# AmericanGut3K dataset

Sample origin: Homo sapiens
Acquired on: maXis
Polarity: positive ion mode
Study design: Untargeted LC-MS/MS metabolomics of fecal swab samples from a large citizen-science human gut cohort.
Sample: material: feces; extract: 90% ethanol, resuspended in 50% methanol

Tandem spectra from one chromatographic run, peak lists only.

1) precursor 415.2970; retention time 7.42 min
83.0865;130
85.1022;62
87.0409;133
89.0583;579
109.1027;94
123.1169;64
133.0661;52
133.0874;485
155.0759;86
177.1098;81
235.1425;67
235.2231;67
235.2508;140
239.2342;59
263.1924;99
266.1686;44
282.8792;54
283.1743;52
283.2633;1000
284.2730;81
307.2660;47
350.7726;64
380.4089;59
384.3326;62
390.3239;79
413.3200;192
413.7685;121
415.3008;113

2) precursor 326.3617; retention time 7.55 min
97.0996;77
135.1221;123
147.8087;126
184.2076;155
186.2242;1000
187.2275;123
239.2432;152
247.0180;58
283.2680;87
286.3112;74
291.2432;55
293.6954;158
324.2130;158
324.3275;119
324.3586;74
324.8300;52

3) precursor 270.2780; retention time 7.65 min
209.5385;47
270.2792;1000

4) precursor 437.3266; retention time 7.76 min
81.0297;20
85.1033;29
98.9843;639
116.9927;60
119.0862;34
169.1586;24
176.0683;23
195.1714;23
205.1464;34
206.1947;29
244.2054;30
267.1489;25
273.2576;33
283.1801;36
328.9365;21
329.3159;23
351.2018;27
376.3245;20
404.9374;37
434.2408;20
434.2986;18
435.3350;32
435.3678;21
435.4825;20
437.3234;1000

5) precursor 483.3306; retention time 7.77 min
121.1057;23
157.8322;26
367.1972;20
464.2777;24
480.5418;71
481.2633;28
481.3503;1000
483.3326;294

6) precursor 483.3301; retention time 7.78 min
89.0578;23
121.1015;24
135.1167;31
311.2685;26
317.1666;21
425.1243;21
480.5484;25
481.2657;30
481.3499;1000
483.3322;312

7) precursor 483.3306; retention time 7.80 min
87.0427;97
105.0692;72
136.0749;44
137.1346;44
173.1215;46
175.1326;38
180.1107;38
220.8720;38
227.0333;34
242.2801;41
283.1730;33
298.1847;41
331.1726;46
339.2692;69
353.6726;69
367.1888;61
370.2497;59
372.4356;79
391.7481;57
393.2095;39
423.3393;33
464.4080;41
479.9520;56
480.5437;113
481.2820;142
481.3505;1000
481.5583;116
483.3345;277

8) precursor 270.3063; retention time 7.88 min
85.1004;1000
98.0565;382
125.0918;303
167.1050;513
172.0891;342
212.1285;250

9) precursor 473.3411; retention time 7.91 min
80.0546;25
85.0635;26
87.0421;22
89.0601;220
93.0708;22
102.0686;45
109.1042;49
124.0812;25
131.0659;31
133.0843;198
134.0879;26
151.1468;31
157.0836;21
171.1330;22
177.1119;137
199.1249;44
227.1985;107
265.1623;41
267.2695;56
309.1932;29
311.1917;36
311.2949;1000
312.2060;22
312.2976;108
313.2996;27
471.3267;108

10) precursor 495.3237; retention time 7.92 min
89.0595;87
133.0854;96
134.0882;33
155.0996;26
171.1375;15
175.0985;16
177.1115;54
221.1382;38
265.1712;18
267.2665;32
270.3144;16
311.2933;670
312.2999;164
313.3029;29
353.2148;15
495.3226;1000

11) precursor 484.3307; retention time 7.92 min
83.0840;29
85.1012;42
89.0592;45
95.0842;22
97.1000;22
99.1172;34
109.1022;52
133.0823;46
141.1657;40
166.0895;86
175.0971;25
232.1366;35
267.2697;42
268.2724;40
300.2831;24
309.1927;33
311.2943;1000
312.2957;152
313.2986;25
333.2009;24
343.2517;39
343.7564;32
464.4053;42
467.2340;26
481.2605;35
481.5577;28
482.2805;20
482.5150;24

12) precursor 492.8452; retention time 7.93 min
89.0603;156
99.1152;24
103.0415;23
111.0705;27
115.1110;24
117.0911;30
133.0854;220
141.1620;25
142.0929;29
155.0982;33
177.1146;72
218.1062;46
221.1356;25
283.2612;24
295.2232;23
310.1934;24
310.2823;25
311.2953;1000
312.2368;29
312.2950;191
362.2249;24
407.7502;31
431.0038;30

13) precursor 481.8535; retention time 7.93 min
83.0842;32
85.0291;27
89.0584;52
95.0854;47
109.1029;49
113.1312;31
115.1137;31
133.0866;134
135.1003;31
151.0870;32
173.1505;40
177.1155;111
184.8915;29
210.1141;28
249.2507;32
311.2927;1000
312.2980;281
321.2379;28
333.1869;29
351.2084;68
361.6828;32
463.3961;164
464.3963;38
464.4383;27
465.2646;31
480.2907;47

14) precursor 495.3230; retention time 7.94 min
87.0460;12
89.0597;82
98.9820;17
123.1176;15
131.0715;11
133.0850;103
144.0789;19
155.0975;24
177.1133;56
177.1669;10
221.1394;43
227.2036;11
265.1717;22
283.1747;11
311.2180;16
311.2946;484
312.2984;125
313.3066;17
351.2018;15
353.2151;16
362.7227;11
371.1554;11
421.2408;12
435.3609;14
443.3757;11
484.3233;12
493.3448;20
495.3227;1000

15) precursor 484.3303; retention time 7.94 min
85.1007;36
95.0852;40
109.1015;43
117.0885;27
133.0841;61
137.9311;44
144.0741;49
151.1471;36
166.0866;30
177.1638;29
188.0258;25
233.1749;26
254.1444;42
267.2687;94
268.2763;31
309.1878;38
311.2501;37
311.2939;1000
312.0251;26
312.2971;228
313.2721;41
321.2458;30
341.1502;34
351.2035;53
423.2371;34
464.2645;25
481.3401;45
482.3734;25

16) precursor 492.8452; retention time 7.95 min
87.0418;30
89.0588;104
99.1179;39
117.0930;21
121.0945;26
133.0868;160
155.0980;21
166.0927;37
174.1269;25
177.1112;86
210.0248;26
210.1154;27
223.1617;23
265.1669;31
267.2721;45
297.2722;27
311.2941;1000
312.3012;179
313.2637;21
313.3015;38
351.2087;24
371.2223;24
387.2798;22
391.1897;30
421.2506;21
490.3130;25

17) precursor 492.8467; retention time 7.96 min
81.0344;61
81.0689;72
87.0423;38
89.0579;50
96.0879;56
109.0977;56
127.1095;53
133.0851;86
171.1402;38
177.1078;40
188.1029;54
216.2315;53
221.1414;38
229.0386;64
231.1577;77
267.2608;66
267.2734;77
270.3036;42
311.2408;50
311.2971;1000
312.2726;42
312.3003;286
347.2297;53
348.3031;74
445.7093;40
455.2639;43
474.2888;72
484.3610;74

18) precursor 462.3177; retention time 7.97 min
77.0408;75
85.1022;134
86.0695;80
89.0584;114
90.0643;84
97.0968;73
109.1037;109
113.1316;70
121.0988;61
133.0867;70
144.0568;89
166.0957;111
173.9989;86
183.2202;77
194.1011;64
197.1852;75
223.1411;64
237.1359;61
239.1496;141
247.2402;80
267.2720;132
270.2132;93
283.2621;66
311.2942;1000
312.3010;257
313.3048;125
325.7635;80
328.1603;68

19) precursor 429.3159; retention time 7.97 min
87.0345;102
89.0582;279
117.0921;88
123.1147;50
127.1103;60
133.0661;64
133.0849;369
137.1352;81
147.0599;71
175.0971;69
177.1130;141
189.0874;43
197.0134;48
217.1814;98
221.1396;76
227.1984;64
229.2044;55
239.2789;45
247.1631;90
267.2744;95
311.2977;1000
312.3021;83
359.2877;40
363.1458;38
415.1035;64
426.7811;95
427.2293;50
427.3449;38

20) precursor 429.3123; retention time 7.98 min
87.0456;63
89.0586;326
110.1041;72
123.1228;76
133.0874;291
134.0942;85
151.1362;48
152.0633;87
165.1648;63
172.9957;74
175.0979;63
177.1115;330
178.1161;52
221.1370;100
222.1400;48
227.2062;150
251.0693;48
267.2621;48
311.2983;1000
312.2982;96
327.1896;63
382.3274;63
407.2915;61
408.3960;59
410.3567;57
426.7725;146
427.3006;209
427.3589;63

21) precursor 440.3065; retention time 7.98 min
82.0706;125
87.0451;121
95.0864;137
133.0847;104
144.0606;142
217.1964;112
230.0694;71
268.1745;121
307.1237;108
311.3008;1000
312.2962;67
371.1400;96
378.9855;71
421.3652;108
422.3901;108
437.2245;79
437.4124;67
437.8204;179
437.8849;108
438.4992;229

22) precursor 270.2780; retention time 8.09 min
95.0826;80
111.1151;86
179.1715;86
228.2345;129
270.2807;1000

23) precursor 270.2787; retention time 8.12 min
85.1028;33
99.1141;24
120.0072;42
136.0897;50
224.1999;39
270.2810;1000

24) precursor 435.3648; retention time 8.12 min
98.9847;1000
116.9908;77
117.0901;87
180.9794;208
196.9734;94
197.0115;144
215.0435;94
221.0093;111
267.1761;54
280.2481;91
283.0906;57
284.9065;84
312.2939;81
381.3548;87
416.2271;128
433.2892;128

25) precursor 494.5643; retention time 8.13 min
98.9814;44
116.9870;19
123.1153;19
153.1319;23
155.0140;24
165.0950;27
171.1378;35
179.0833;22
183.8836;16
207.0972;20
218.1862;22
220.9439;16
224.8203;31
242.2881;21
309.1951;13
311.2950;35
312.3070;28
313.2744;15
314.9713;16
355.2585;17
374.8593;16
397.3482;13
419.8266;23
437.3730;13
470.0159;23
479.3893;19
492.6564;16
494.5670;1000

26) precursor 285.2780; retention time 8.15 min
85.1026;112
89.0603;75
95.0849;136
125.0942;54
125.1369;136
135.1126;108
153.1377;105
171.1105;81
173.1160;81
181.0506;68
181.1534;78
235.9423;75
283.2577;180
285.2804;1000

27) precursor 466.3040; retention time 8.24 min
81.0718;554
85.1010;661
126.0206;982
127.0166;785
133.0992;464
135.1147;357
161.1296;500
174.1394;429
175.1513;411
201.1808;554
205.1915;482
208.0654;1000
213.1621;393
227.2076;536
239.0271;411
239.1550;393
256.2278;554
261.0587;643
274.1077;393
276.9972;643
288.1249;589
291.2323;446
305.1330;393
308.2655;375
313.2927;1000
324.2745;375
341.2933;714
344.1872;411

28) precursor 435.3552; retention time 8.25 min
98.9833;1000
113.1322;112
129.0882;45
139.0736;70
141.1152;51
173.0034;45
180.9714;53
195.9947;37
197.0073;80
201.0104;59
211.9831;33
213.0041;88
214.9820;55
228.9968;41
239.1502;33
247.0134;55
267.1746;61
276.0850;51
281.1133;53
311.2941;667
312.3069;190
331.1696;49
408.4974;55
419.3326;47
433.2625;47
433.2885;49

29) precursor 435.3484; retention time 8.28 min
98.9842;1000
104.0753;29
112.0840;39
123.1187;35
151.1201;26
159.1188;36
161.0594;36
162.9074;23
178.9967;46
180.0050;28
180.9768;22
182.9914;29
194.9955;34
196.9747;60
214.9703;27
229.0085;37
230.0071;30
240.0126;36
249.1828;21
267.0925;61
267.1723;89
311.2953;168
312.2867;26
313.3088;34
391.1655;27
391.2725;34
433.2965;117

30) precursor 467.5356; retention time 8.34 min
81.0717;166
83.0854;179
89.0595;358
133.1001;225
140.9613;166
149.1322;159
151.1123;119
155.1752;126
159.1164;132
171.1275;146
205.1603;132
215.1781;291
219.1726;119
222.0728;126
228.1960;298
242.2915;199
276.1228;119
296.1839;192
298.2640;272
323.2704;132
341.2755;113
367.1559;258
384.3192;205
396.2183;192
451.3394;146
465.2686;126
465.5242;113
467.5408;1000

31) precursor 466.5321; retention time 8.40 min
94.0725;45
121.1031;100
126.0206;43
145.1006;39
147.0806;32
154.1762;43
171.1426;32
208.0394;35
227.1994;40
229.0602;53
242.2916;64
247.1940;37
249.0562;64
255.2381;50
256.2285;51
263.2375;35
267.1467;32
295.2652;35
299.0663;31
316.1596;42
318.1624;55
342.2847;31
344.1820;56
432.8079;47
446.4136;35
449.4360;55
464.2711;32
466.5390;1000

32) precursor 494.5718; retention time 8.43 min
83.0486;9
87.0783;10
98.9836;108
111.1165;16
113.1305;10
116.9950;14
135.0797;11
175.1312;17
180.9598;9
188.0989;9
229.2019;9
267.1739;20
281.2620;10
283.1832;12
297.0972;9
375.2534;13
375.7499;9
377.3466;9
420.2185;8
434.3605;9
435.3592;36
440.2635;9
453.3379;9
458.1720;8
477.3849;8
491.3549;8
492.4382;10
494.5669;1000

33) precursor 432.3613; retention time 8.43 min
98.9842;1000
99.1176;66
100.8802;46
109.1028;104
110.1035;172
116.9973;89
119.0011;52
137.0558;50
164.0853;122
164.9845;66
168.0778;60
172.0877;66
173.0955;75
177.9146;52
179.0031;106
191.1037;133
194.9906;56
213.0080;168
235.2443;50
247.0124;100
257.2451;48
267.1734;68
267.2645;48
393.3849;91
413.3721;54
415.2459;52
430.7760;46
432.3603;247

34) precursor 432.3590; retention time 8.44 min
98.9853;1000
109.1014;124
133.0872;69
152.0815;122
164.0750;71
165.0489;56
167.0652;49
178.9982;49
179.9999;85
189.0871;105
191.0866;49
191.1087;222
192.1076;87
193.1144;55
194.9982;164
197.0127;142
203.1096;147
213.0134;60
215.9990;71
249.1446;56
295.3007;51
311.2876;51
343.2634;51
355.2448;53
359.2379;64
394.3822;62
412.3905;60
432.3560;205

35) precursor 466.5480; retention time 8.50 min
81.0686;393
115.0511;492
144.0905;475
167.8989;328
175.1485;328
184.1310;443
189.1629;541
192.1400;655
203.1822;492
233.1939;1000
243.1759;328
283.0323;803
316.1553;393
322.3168;475
323.2734;705
340.8777;344
341.2827;688
342.2820;459
346.1978;459
370.2072;344
375.3539;377
378.2486;557
420.2563;393
438.3181;590
464.1182;344
464.2923;623
464.4302;525
464.5168;393

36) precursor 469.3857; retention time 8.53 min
86.1042;29
124.0757;37
128.0180;32
147.1154;33
177.1082;43
193.0739;30
195.0017;40
229.0501;26
229.1188;35
243.9595;41
289.1408;42
300.0677;30
305.7172;48
310.3172;31
330.1766;26
341.2913;68
348.1436;45
351.1884;40
399.6537;29
407.2373;29
415.7892;30
433.2574;37
466.2971;139
466.5356;993
467.3307;251
467.4143;38
467.5423;385
469.3884;1000

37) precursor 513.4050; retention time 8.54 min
81.0676;22
89.0607;21
178.9491;26
228.1982;16
233.1812;17
244.9986;21
256.2657;42
262.2580;28
274.2712;28
283.1842;28
302.0954;16
311.2940;21
339.2820;33
366.3438;17
371.1545;16
380.8456;19
411.2733;14
435.3659;15
458.7998;24
469.3116;16
471.2448;16
493.3766;17
509.8346;17
510.3951;19
511.1186;20
511.3618;452
511.4370;20
513.4126;1000

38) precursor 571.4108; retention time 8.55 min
81.0310;151
86.0606;41
101.0983;84
115.1122;219
117.0904;216
118.0962;41
137.0988;33
173.1545;448
175.1303;36
203.1369;36
214.1547;140
227.1932;50
230.9896;30
231.1917;67
233.1732;33
243.1735;71
275.1097;47
347.2748;31
369.2666;56
371.2437;63
387.2791;35
487.3221;32
557.4601;39
568.5677;46
569.3260;53
569.4026;1000
569.5806;58
571.4129;159

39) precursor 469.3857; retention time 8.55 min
95.0874;46
126.0238;61
172.1427;65
173.0979;43
173.1359;43
217.1919;49
218.2021;43
249.0609;48
262.0028;37
299.1981;48
318.1698;29
351.2559;31
399.2481;32
402.7296;31
423.6637;32
460.3544;46
462.4377;39
466.3003;82
466.4592;58
466.5331;637
467.1853;55
467.3388;412
467.4551;32
467.5345;569
467.6660;41
469.3851;1000

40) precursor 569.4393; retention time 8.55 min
81.0323;712
109.0974;146
115.1136;1000
117.0876;339
118.0957;134
142.0958;134
173.1553;803
174.1429;157
175.1327;295
185.1363;374
204.1517;177
214.1554;508
216.2669;248
231.1970;236
233.1748;268
243.1854;193
275.1076;165
291.2198;213
300.2927;165
310.1032;138
310.3065;189
463.3685;209
469.0125;138
551.5516;189
566.4025;374
567.4446;228
567.5010;307
567.5453;185

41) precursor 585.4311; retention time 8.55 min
109.1015;49
115.1142;108
117.0930;81
177.0885;55
178.1300;60
192.1062;57
227.9206;53
229.1501;60
241.1411;68
256.2307;60
283.2662;76
311.2943;53
356.2856;53
363.3539;53
526.4355;62
567.4246;51
567.5014;53
576.1565;59
577.5407;53
582.0315;55
582.3126;64
582.4003;690
582.9011;605
583.0103;72
583.3934;200
583.4760;60
583.9060;100
585.4354;1000

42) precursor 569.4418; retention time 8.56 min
81.0329;479
115.1124;1000
117.0919;244
145.1020;152
157.1209;152
173.1531;880
175.1554;157
185.1357;682
207.2108;147
214.1563;548
215.1381;207
227.1990;258
231.1880;383
232.2104;189
233.1759;226
243.1756;258
263.2028;157
270.2234;184
275.1127;235
283.2845;249
289.2399;226
310.3071;166
347.2769;240
369.2638;258
429.2863;281
566.4349;157
566.5546;170
567.5858;180

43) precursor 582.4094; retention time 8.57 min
111.1158;57
115.1138;116
118.0873;83
131.0883;57
133.0863;61
135.0796;59
173.1541;86
185.1342;68
204.1527;53
227.2014;81
233.1768;99
243.1802;103
248.2421;66
249.1397;70
273.2130;95
299.1112;57
306.2490;62
311.2878;106
313.1956;57
359.2592;62
434.9872;59
505.4105;66
543.4802;141
562.5060;66
579.4227;55
580.4553;64
580.4942;114
582.4047;1000

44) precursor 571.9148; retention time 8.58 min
81.0314;271
115.1120;419
116.1140;252
117.0906;240
134.1062;82
139.1491;73
173.1270;131
173.1544;533
175.1315;123
177.1176;102
184.1353;155
185.1333;148
214.1548;472
215.1226;85
231.1906;145
233.1762;191
243.1722;80
244.1762;73
279.2354;80
311.2201;107
340.2005;123
363.9763;80
369.2504;143
389.2797;73
427.3072;131
557.4575;143
568.5667;75
569.4061;1000

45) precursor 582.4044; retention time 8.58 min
81.0708;68
115.0765;133
115.1126;141
117.0907;118
123.1122;70
158.0845;56
164.0090;62
175.1397;70
214.1556;105
216.1791;55
233.1747;88
246.9170;73
303.3160;62
308.2253;73
311.2974;86
371.2420;56
408.3100;60
538.5237;64
545.4207;75
545.4995;135
546.4138;62
561.4846;111
573.3864;64
579.7610;70
579.8776;107
580.4415;64
580.4799;62
582.4054;1000

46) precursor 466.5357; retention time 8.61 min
87.0530;38
98.9837;22
109.0963;29
126.0248;76
133.0814;42
145.1022;42
149.0970;31
161.1320;25
203.1817;21
207.0308;32
209.0612;40
227.2000;51
242.2871;25
243.1950;21
249.0376;43
268.1568;26
269.9191;30
276.1307;26
299.0624;26
300.2318;18
339.2644;25
341.2789;26
407.2355;33
456.1663;28
461.7493;19
464.3521;22
464.3927;36
466.5326;1000

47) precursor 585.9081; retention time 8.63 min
81.0316;75
99.0706;73
115.1099;52
124.0773;59
133.0856;96
145.0878;50
175.1350;50
199.1694;128
203.1305;62
227.2007;1000
228.2045;256
233.1823;64
233.9111;64
255.2333;53
269.1562;77
333.1865;48
334.2326;60
359.2782;62
453.2833;55
472.2838;57
501.8938;59
525.4211;53
558.0051;94
582.3948;103
582.8036;52
582.8957;109
583.4161;71
585.9144;215

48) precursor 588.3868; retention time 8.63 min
87.0463;73
117.0994;41
133.0855;112
145.1035;43
173.1583;66
175.1241;43
177.1119;49
183.1737;43
186.1044;51
199.1380;41
199.1676;79
227.2010;1000
228.2041;237
255.2315;167
289.9440;43
323.2254;80
334.9487;47
345.7195;47
549.4814;49
558.0104;60
572.4697;46
577.9633;54
585.3806;65
585.4352;79
585.9072;309
586.0505;230
586.4044;287
588.3852;949

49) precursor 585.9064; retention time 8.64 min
81.0336;141
85.9292;73
88.0521;65
99.0156;49
125.9900;76
133.0817;87
177.1126;55
187.1576;84
199.1694;89
200.1758;52
227.2005;1000
228.1994;193
229.2001;114
237.1743;51
278.1873;52
337.0432;60
342.2043;49
344.2994;48
384.0230;52
409.7478;87
465.3441;52
549.4807;49
558.0219;60
582.4134;48
582.9059;158
583.3826;125
584.2787;59
585.9050;163

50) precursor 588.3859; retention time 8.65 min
83.0831;28
87.0443;37
89.0739;30
97.0999;35
101.0946;44
117.0895;71
125.8366;37
137.1277;30
182.1533;26
199.1673;35
227.2016;479
228.2052;96
233.1735;35
255.2279;28
272.1601;27
283.2692;65
291.2012;34
467.4163;29
475.5714;35
556.4952;34
558.0260;42
568.4973;41
583.3940;34
585.3910;36
585.9119;57
586.0497;61
586.4086;156
588.3853;1000

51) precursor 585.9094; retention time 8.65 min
81.0308;42
87.0439;82
99.0835;49
117.0937;124
123.1181;45
124.1158;48
155.1797;45
159.1392;41
171.1403;78
175.1337;65
199.1657;103
215.1599;50
227.2000;1000
228.1989;83
230.1426;44
233.1761;73
264.9310;44
265.9479;54
290.2113;42
293.2004;45
324.2562;44
343.3458;48
486.3126;46
554.2075;49
568.4850;53
583.4576;78
583.9374;81
585.9106;259
